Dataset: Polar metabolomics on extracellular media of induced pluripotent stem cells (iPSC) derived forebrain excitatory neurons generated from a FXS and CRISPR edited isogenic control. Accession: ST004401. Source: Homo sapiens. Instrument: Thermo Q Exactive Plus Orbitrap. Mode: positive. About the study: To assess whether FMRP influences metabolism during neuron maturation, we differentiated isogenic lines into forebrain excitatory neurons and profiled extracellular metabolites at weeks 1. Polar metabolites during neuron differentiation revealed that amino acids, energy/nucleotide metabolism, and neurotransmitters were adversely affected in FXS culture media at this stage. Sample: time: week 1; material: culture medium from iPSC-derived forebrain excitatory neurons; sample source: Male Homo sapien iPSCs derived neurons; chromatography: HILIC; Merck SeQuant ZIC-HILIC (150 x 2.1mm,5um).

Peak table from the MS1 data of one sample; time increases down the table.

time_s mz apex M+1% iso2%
510 136.087 1.7e5 - -
510 578.192 9.4e4 - -
510 212.084 8.2e4 - -
510 116.034 6.8e4 - -
510 138.091 6.1e4 - -
510 344.050 4.8e4 - -
510 227.103 4.5e4 - -
510 100.051 4.4e4 - -
510 83.086 4.4e4 - -
510 81.240 3.5e4 - -
511 87.056 2.3e5 - -
511 255.097 1.5e5 - -
511 250.093 1.3e5 - -
511 103.087 1.2e5 - -
511 225.087 1.2e5 - -
511 206.025 1.0e5 - -
511 197.128 8.3e4 - -
511 167.081 6.9e4 - -
511 150.091 5.4e4 - -
511 161.092 4.6e4 - -
513 127.039 2.9e5 - -
513 85.029 2.6e5 - -
513 325.113 1.8e5 - -
513 211.108 1.5e5 - -
513 148.087 1.2e5 - -
513 163.060 1.1e5 - -
513 118.091 1.1e5 - -
513 707.220 9.9e4 - -
513 137.082 9.2e4 - -
513 229.129 7.9e4 - -
513 519.141 7.3e4 - -
513 205.082 7.2e4 - -
513 554.112 6.5e4 - -
513 201.123 5.8e4 - -
513 735.160 5.7e4 - -
513 218.092 5.4e4 - -
513 254.175 4.8e4 - -
513 105.074 4.5e4 - -
513 168.006 4.4e4 - -
513 194.092 4.0e4 - -
513 163.086 4.0e4 - -
514 145.050 2.8e5 - -
514 388.181 1.8e5 - -
514 214.082 1.5e5 - -
514 180.087 1.4e5 - -
514 153.066 1.1e5 - -
514 155.081 8.5e4 - -
514 154.050 8.4e4 - -
514 289.091 8.0e4 - -
514 343.123 6.3e4 - -
514 167.118 6.3e4 - -
514 112.051 5.4e4 - -
514 520.162 5.1e4 - -
514 542.157 4.5e4 - -
514 146.060 3.4e4 - -
516 97.029 2.1e5 - -
516 190.097 1.4e5 - -
516 387.087 1.3e5 - -
516 212.087 6.2e4 - -
516 251.989 4.7e4 - -
516 387.075 4.4e4 - -
517 383.077 5.6e4 - -
519 111.092 4.4e5 - -
519 142.134 1.2e5 - -
519 127.050 1.2e5 - -
519 448.165 8.8e4 - -
519 108.056 7.9e4 - -
519 183.113 6.9e4 - -
519 170.092 6.6e4 - -
519 162.102 6.4e4 - -
519 267.097 6.2e4 - -
519 88.087 4.3e4 - -
519 142.098 4.2e4 - -
520 220.108 2.8e5 - -
520 99.056 1.9e5 - -
520 126.066 1.8e5 - -
520 212.104 1.5e5 - -
520 347.156 1.4e5 - -
520 492.130 1.2e5 - -
520 97.040 1.2e5 - -
520 118.082 1.1e5 - -
520 237.196 6.1e4 - -
520 154.061 6.0e4 - -
520 191.093 4.9e4 - -
520 128.107 4.9e4 - -
520 180.138 4.3e4 - -
522 120.081 4.0e5 - -
522 470.135 1.0e5 - -
522 236.081 4.5e4 - -
522 558.183 4.4e4 - -
522 140.986 3.8e4 - -
523 111.069 2.1e5 - -
523 156.066 1.2e5 - -
523 486.113 8.8e4 - -
523 87.045 8.7e4 - -
523 180.033 7.5e4 - -
523 199.986 5.8e4 - -
523 168.102 5.0e4 - -
523 173.129 4.5e4 - -
523 169.072 4.4e4 - -
523 126.103 4.3e4 - -
523 194.129 3.9e4 - -
523 167.093 3.7e4 - -
524 156.089 7.1e4 - -
524 138.055 6.2e4 - -
526 153.077 3.1e5 - -
526 110.068 1.4e5 - -
526 152.082 8.7e4 - -
526 232.040 8.4e4 - -
526 184.060 7.2e4 - -
526 233.124 6.3e4 - -
526 156.092 6.0e4 - -
526 150.066 5.5e4 - -
526 341.016 4.9e4 - -
526 288.192 4.5e4 - -
526 157.028 4.4e4 - -
526 503.076 4.3e4 - -
526 214.071 3.6e4 - -
526 209.128 3.5e4 - -
527 156.071 3.7e5 - -
527 81.045 3.5e5 - -
527 119.086 1.2e5 - -
527 398.045 1.1e5 - -
527 319.034 1.0e5 - -
527 382.068 9.8e4 - -
527 180.062 9.7e4 - -
527 219.029 6.8e4 - -
527 101.060 5.9e4 - -
527 156.102 5.8e4 - -
527 411.128 5.6e4 - -
527 339.106 5.6e4 - -
527 110.057 5.1e4 - -
527 185.023 4.8e4 - -
527 94.048 4.3e4 - -
527 103.055 4.2e4 - -
527 466.046 3.6e4 - -
529 156.071 4.3e5 - -
529 255.044 2.9e5 - -
529 233.062 2.9e5 18 11
529 317.039 2.4e5 - -
529 76.040 1.7e5 - -
529 110.076 1.7e5 - -
529 252.049 1.6e5 - -
529 249.039 1.5e5 - -
529 198.087 1.5e5 - -
529 170.081 1.4e5 - -
529 110.068 1.3e5 - -
529 339.021 1.3e5 - -
529 157.083 1.1e5 - -
529 214.067 1.0e5 - -
529 156.059 7.4e4 - -
529 405.199 7.1e4 - -
529 287.028 6.3e4 - -
529 110.083 5.9e4 - -
529 404.063 4.6e4 - -
529 119.049 4.0e4 - -
529 111.058 3.2e4 - -
530 153.077 4.5e5 - -
530 148.060 2.6e5 - -
530 271.021 2.6e5 - -
530 135.067 1.9e5 - -
530 361.101 1.4e5 - -
530 88.058 1.2e5 - -
530 212.104 9.3e4 - -
530 203.051 9.2e4 - -
530 338.104 8.5e4 - -
530 260.055 8.3e4 - -
530 461.138 7.5e4 - -
530 244.078 7.5e4 - -
530 180.077 7.1e4 - -
530 257.041 6.6e4 - -
530 288.994 6.6e4 - -
530 193.096 4.9e4 - -
530 100.051 4.6e4 - -
530 178.055 4.1e4 - -
530 198.124 3.9e4 - -
530 187.108 3.8e4 - -
532 367.164 3.0e5 - -
532 290.066 1.5e5 - -
532 169.046 1.0e5 - -
532 230.045 9.1e4 - -
532 156.139 9.0e4 - -
532 358.113 8.9e4 - -
532 156.014 7.2e4 - -
532 175.119 6.7e4 - -
532 133.076 6.1e4 - -
532 516.072 5.3e4 - -
532 267.050 4.6e4 - -
532 509.093 4.2e4 - -
532 423.182 4.1e4 - -
532 109.102 3.9e4 - -
532 269.211 3.8e4 - -
532 152.074 3.5e4 - -
533 156.097 7.3e4 - -
533 267.012 4.7e4 - -
533 196.039 3.9e4 - -
533 109.040 3.7e4 - -
533 215.158 3.7e4 - -
535 277.038 2.0e5 - -
535 179.154 1.9e5 - -
535 600.135 6.8e4 - -
535 214.012 4.0e4 - -
535 104.037 4.0e4 - -
536 159.076 2.4e5 - -
536 133.097 4.7e4 - -
536 265.155 4.0e4 - -
536 656.252 3.7e4 - -
536 183.113 3.6e4 - -
538 198.085 9.1e4 - -
538 183.989 5.2e4 - -
538 600.283 4.6e4 - -
539 74.061 3.7e5 - -
539 176.103 2.3e5 - -
539 266.087 8.4e4 - -
539 190.071 5.9e4 - -
539 131.082 3.6e4 - -
539 319.133 3.5e4 - -
540 124.041 1.4e5 - -
540 178.009 6.7e4 - -
540 225.016 6.5e4 - -
540 189.994 5.1e4 - -
540 209.038 5.1e4 - -
540 220.097 4.0e4 - -
540 165.068 3.9e4 - -
542 203.223 1.8e5 - -
542 206.055 1.2e5 - -
542 168.012 7.2e4 - -
542 255.018 6.3e4 - -
542 138.058 5.3e4 - -
542 205.971 5.0e4 - -
542 82.066 4.1e4 - -
542 166.123 3.9e4 - -
542 236.164 3.0e4 - -
542 163.087 2.9e4 - -
542 122.060 2.6e4 - -
543 152.071 1.2e5 - -
543 134.045 8.1e4 - -
543 137.107 3.2e4 - -
543 199.015 3.1e4 - -
545 124.059 3.0e4 - -
546 164.029 5.3e4 - -
546 235.050 3.6e4 - -
548 148.133 9.1e4 - -
548 122.006 8.2e4 - -
548 108.056 6.6e4 - -
548 155.982 4.6e4 - -
548 192.102 3.8e4 - -
548 139.098 3.3e4 - -
549 100.112 3.2e5 - -
549 218.039 5.7e4 - -
549 170.117 4.0e4 - -
549 101.060 3.0e4 - -
551 190.051 1.2e5 - -
551 120.972 6.8e4 - -
551 212.105 5.0e4 - -
551 83.086 4.4e4 - -
551 169.072 4.3e4 - -
551 164.128 3.9e4 - -
551 188.129 3.9e4 - -
551 185.128 3.9e4 - -
551 253.984 3.5e4 - -
552 260.076 7.7e4 - -
552 340.061 6.3e4 - -
552 180.138 3.9e4 - -
552 135.092 3.6e4 - -
552 150.128 2.0e4 - -
554 296.097 4.7e5 11 -
554 318.079 8.6e4 - -
554 180.044 6.5e4 - -
554 144.927 5.2e4 - -
554 254.020 2.9e4 - -
555 278.087 2.8e5 - -
555 146.027 2.4e5 - -
555 276.119 9.0e4 - -
555 137.984 8.5e4 - -
555 251.989 8.0e4 - -
555 202.922 7.0e4 - -
555 162.929 5.9e4 - -
555 175.090 3.6e4 - -
555 234.016 3.0e4 - -
556 192.032 3.7e5 - -
556 70.066 2.9e5 - -
556 298.052 1.2e5 - -
556 136.950 5.5e4 - -
556 157.083 5.1e4 - -
556 235.996 5.0e4 - -
556 388.181 3.7e4 - -
556 84.056 3.2e4 - -
556 185.092 2.7e4 - -
556 238.118 2.4e4 - -
558 128.954 4.0e5 - -
558 195.974 5.6e4 - -
558 219.073 5.3e4 - -
558 96.958 5.3e4 - -
558 181.031 4.1e4 - -
558 198.124 3.6e4 - -
558 221.074 3.3e4 - -
558 107.049 3.0e4 - -
558 105.111 2.8e4 - -
558 174.112 2.8e4 - -
558 171.117 2.6e4 - -
558 212.033 2.5e4 - -
559 197.008 7.0e4 - -
559 320.034 5.4e4 - -
559 178.098 3.6e4 - -
559 121.065 3.2e4 - -
559 171.959 3.0e4 - -
559 205.082 2.9e4 - -
559 220.919 2.9e4 - -
559 287.017 2.8e4 - -
561 186.944 6.9e4 - -
561 129.139 6.6e4 - -
561 165.068 4.5e4 - -
561 100.022 4.1e4 - -
561 169.142 4.0e4 - -
561 150.066 3.5e4 - -
561 137.107 3.4e4 - -
561 94.046 2.8e4 - -
561 203.956 2.3e4 - -
562 289.976 4.0e4 - -
562 151.035 3.2e4 - -
562 143.049 3.2e4 - -
562 146.060 3.1e4 - -
562 220.097 2.6e4 - -
562 105.070 2.5e4 - -
562 101.116 2.4e4 - -
564 97.992 3.8e5 - -
564 394.145 1.8e5 17 -
564 118.082 9.9e4 - -
564 416.127 6.8e4 - -
564 232.118 3.3e4 - -
565 345.090 4.3e4 - -
565 260.983 4.1e4 - -
565 208.170 2.7e4 - -
567 175.144 6.3e4 - -
567 239.001 4.2e4 - -
567 193.108 3.7e4 - -
567 325.113 3.3e4 - -
567 238.180 2.9e4 - -
567 288.979 2.8e4 - -
568 112.087 4.5e5 - -
568 124.112 3.4e4 - -
570 470.143 3.8e4 - -
570 312.026 2.6e4 - -
571 323.108 3.1e5 14 -
571 263.013 1.5e5 - -
571 118.082 8.8e4 - -
571 111.069 8.7e4 - -
571 284.995 6.7e4 - -
571 235.092 3.7e4 - -
572 271.027 5.0e4 - -
572 147.055 3.4e4 - -
572 158.077 2.8e4 - -
574 112.087 4.4e5 - -
574 249.045 1.9e5 - -
574 110.068 6.4e4 - -
574 280.040 6.0e4 - -
574 118.074 3.7e4 - -
575 179.030 3.8e4 - -
575 156.062 3.4e4 - -
575 205.086 2.7e4 - -
577 111.069 1.1e5 - -
577 412.064 1.0e5 - -
577 198.025 9.0e4 - -
577 156.057 5.7e4 - -
577 254.988 5.7e4 - -
577 83.050 3.4e4 - -
577 171.076 3.3e4 - -
577 212.212 3.3e4 - -
577 199.015 2.6e4 - -
578 427.039 4.3e5 - -
578 291.155 2.7e5 - -
578 331.147 1.2e5 - -
578 171.088 1.1e5 - -
578 165.051 8.4e4 - -
578 156.097 6.9e4 - -
578 643.063 5.9e4 - -
578 671.062 5.6e4 - -
578 428.021 5.5e4 - -
578 156.981 4.9e4 - -
578 212.086 4.6e4 - -
578 237.164 4.5e4 - -
578 212.105 4.4e4 - -
578 217.019 4.3e4 - -
578 456.041 4.0e4 - -
578 627.085 3.9e4 - -
578 183.113 3.8e4 - -
578 101.060 3.8e4 - -
578 118.099 3.5e4 - -
578 409.029 3.2e4 - -
580 649.068 1.3e5 - -
580 351.040 9.1e4 - -
580 274.023 8.3e4 - -
580 156.088 6.6e4 - -
580 315.050 4.5e4 - -
580 134.118 4.1e4 - -
580 140.986 4.0e4 - -
580 183.078 3.8e4 - -
580 326.280 3.1e4 - -
580 166.061 2.3e4 - -
